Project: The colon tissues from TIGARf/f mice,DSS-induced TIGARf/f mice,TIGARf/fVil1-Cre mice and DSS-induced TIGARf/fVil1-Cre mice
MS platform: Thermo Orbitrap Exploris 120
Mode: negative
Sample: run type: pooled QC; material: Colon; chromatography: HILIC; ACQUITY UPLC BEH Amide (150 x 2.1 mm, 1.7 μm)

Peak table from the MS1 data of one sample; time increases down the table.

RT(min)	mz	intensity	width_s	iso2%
3.90	730.3070	1.6e5	3	-
3.90	495.2721	1.4e5	3	-
3.90	734.3242	1.3e5	4	-
3.90	688.2921	1.3e5	4	49
3.90	576.3310	1.2e5	4	-
3.90	470.3228	1.1e5	3	-
3.90	474.0749	1.0e5	4	-
3.90	715.3091	1.0e5	4	-
3.90	588.2608	9.3e4	4	-
3.90	617.2741	8.7e4	4	-
3.90	876.3402	6.7e4	4	-
3.90	555.2288	5.6e4	3	-
3.90	398.1037	5.4e4	6	-
3.90	810.3077	5.3e4	3	-
3.90	655.2989	4.0e4	4	-
3.91	727.4521	1.8e5	4	-
3.91	450.2984	1.5e5	3	-
3.91	721.3272	1.0e5	4	-
3.91	597.3047	9.6e4	5	-
3.91	1035.6622	9.2e4	3	-
3.91	800.3545	9.0e4	4	-
3.91	696.3035	5.5e4	3	-
3.91	590.2566	5.5e4	4	-
3.91	697.2797	5.1e4	4	-
3.91	631.2529	4.7e4	2	-
3.91	628.2776	4.6e4	4	-
3.91	457.2954	4.0e4	9	-
3.91	443.3033	3.7e4	5	-
3.91	710.3188	3.4e4	2	-
3.91	879.3148	3.3e4	3	-
3.92	535.3142	1.2e5	3	-
3.92	502.2930	7.7e4	3	-
3.92	622.3343	7.7e4	4	-
3.92	634.3325	5.3e4	2	-
3.92	528.2869	5.3e4	2	-
3.92	543.0556	3.6e4	20	-
3.93	466.2932	2.1e5	3	-
3.93	518.2861	1.3e5	3	-
3.93	523.3147	1.0e5	2	-
3.93	523.3514	8.0e4	3	-
3.93	594.2727	6.6e4	3	-
3.93	543.3053	5.3e4	2	-
3.93	543.3407	5.2e4	3	-
3.94	466.3288	1.4e5	3	-
3.94	521.2606	6.0e4	3	-
3.94	494.2412	4.2e4	3	-
3.94	600.2895	2.8e4	3	-
3.95	532.3399	2.5e4	2	-
3.95	474.3436	2.4e4	2	-
3.96	502.2703	4.4e4	2	40
3.96	434.2673	3.3e4	3	-
3.96	538.3529	3.2e4	2	-
3.96	569.2731	3.2e4	5	-
3.96	684.3057	2.2e4	2	-
3.96	869.5554	2.1e4	3	-
3.97	509.2997	1.0e5	3	-
3.97	476.2781	8.6e4	3	-
3.97	422.2672	6.3e4	3	-
3.97	529.2891	5.6e4	4	-
3.97	608.3191	5.1e4	3	34
3.97	598.3727	4.3e4	4	-
3.97	905.5180	3.6e4	3	-
3.98	805.5024	3.6e4	3	30
3.98	506.3254	1.4e5	3	-
3.98	907.5327	3.6e4	3	-
3.99	504.3096	1.7e5	3	-
3.99	526.2930	1.6e5	4	-
3.99	909.5483	6.3e4	3	-
3.99	606.2816	5.2e4	3	13
3.99	810.5287	4.7e4	5	-
3.99	609.2557	2.9e4	2	-
3.99	494.3250	2.7e4	3	-
3.99	682.2670	2.6e4	3	-
3.99	781.5018	2.3e4	3	-
3.99	613.4628	2.1e4	35	-
4.00	614.3674	1.0e5	3	-
4.00	512.3351	3.9e4	3	-
4.00	408.2514	3.3e4	3	-
4.00	967.5510	2.9e4	3	30
4.00	965.5359	2.0e4	3	-
4.01	562.3130	2.0e5	3	5
4.01	881.5177	2.0e5	3	-
4.01	582.2816	1.4e5	3	10
4.01	565.2872	1.0e5	2	-
4.01	638.2987	9.7e4	3	-
4.01	658.2672	6.9e4	3	-
4.01	538.2691	6.6e4	2	33
4.01	585.2558	5.6e4	3	-
4.01	450.2624	5.3e4	3	-
4.01	558.2369	5.1e4	3	-
4.01	644.3161	3.9e4	3	-
4.01	981.5929	3.8e4	2	-
4.01	763.1269	3.3e4	3	-
4.01	578.2859	3.1e4	2	-
4.01	660.2827	3.1e4	3	-
4.01	492.3094	2.8e4	3	-
4.01	871.5318	2.6e4	3	-
4.01	650.2641	2.5e4	2	-
4.01	720.3005	2.5e4	2	-
4.01	961.6243	2.3e4	2	-
